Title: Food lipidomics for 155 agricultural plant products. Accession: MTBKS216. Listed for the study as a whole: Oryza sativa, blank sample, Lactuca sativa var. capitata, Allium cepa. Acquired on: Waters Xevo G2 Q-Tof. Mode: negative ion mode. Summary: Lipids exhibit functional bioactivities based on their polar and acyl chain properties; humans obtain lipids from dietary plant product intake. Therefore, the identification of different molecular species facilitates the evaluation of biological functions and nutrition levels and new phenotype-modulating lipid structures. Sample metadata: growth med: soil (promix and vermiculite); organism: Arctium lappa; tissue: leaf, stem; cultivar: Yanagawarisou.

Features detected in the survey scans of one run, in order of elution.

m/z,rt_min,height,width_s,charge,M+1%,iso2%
256.956,0.78,2.5e2,6,-,-,-
136.864,0.78,2.2e2,1,-,-,-
144.883,0.78,1.7e2,3,-,-,-
109.040,0.79,6.7e2,1,-,-,-
257.817,0.79,3.5e2,1,-,-,-
353.085,0.80,4.3e2,4,-,-,-
295.044,0.80,5.6e2,2,-,-,-
141.869,0.81,2.8e2,2,-,-,-
320.718,0.82,4.0e2,2,-,-,-
182.922,0.82,2.9e2,3,-,-,-
214.877,0.82,2.2e2,2,-,-,-
199.805,0.82,2.3e2,3,-,-,-
793.445,0.82,2.0e2,2,-,-,-
221.842,0.83,3.1e2,2,-,-,-
221.042,0.83,1.5e2,5,-,-,-
195.810,0.83,2.5e2,4,-,-,-
178.980,0.85,2.4e2,2,-,-,-
322.715,0.85,3.1e2,5,-,-,-
299.007,0.85,1.6e2,2,-,-,-
197.810,0.85,3.4e2,6,-,-,-
136.865,0.86,2.0e2,3,-,-,-
141.867,0.86,1.9e2,4,-,-,-
391.037,0.86,1.7e2,1,-,-,-
182.919,0.87,2.0e2,1,-,-,-
210.951,0.87,4.4e2,2,-,-,-
120.057,0.87,1.5e2,5,-,-,-
206.970,0.88,2.7e2,2,-,-,-
106.040,0.88,2.2e2,2,-,-,-
353.088,0.88,4.6e2,2,-,-,-
187.864,0.88,2.6e2,2,-,-,-
189.859,0.88,2.3e2,2,-,-,-
194.084,0.88,1.5e2,2,-,-,-
182.922,0.89,3.6e2,3,-,-,-
191.056,0.89,2.2e2,2,-,-,-
182.954,0.89,1.8e2,3,-,-,-
180.927,0.90,3.7e2,1,-,-,-
252.995,0.90,3.0e2,2,-,-,-
142.885,0.90,1.7e2,4,-,-,-
219.847,0.90,5.1e2,3,-,-,-
265.143,0.91,2.3e2,2,-,-,-
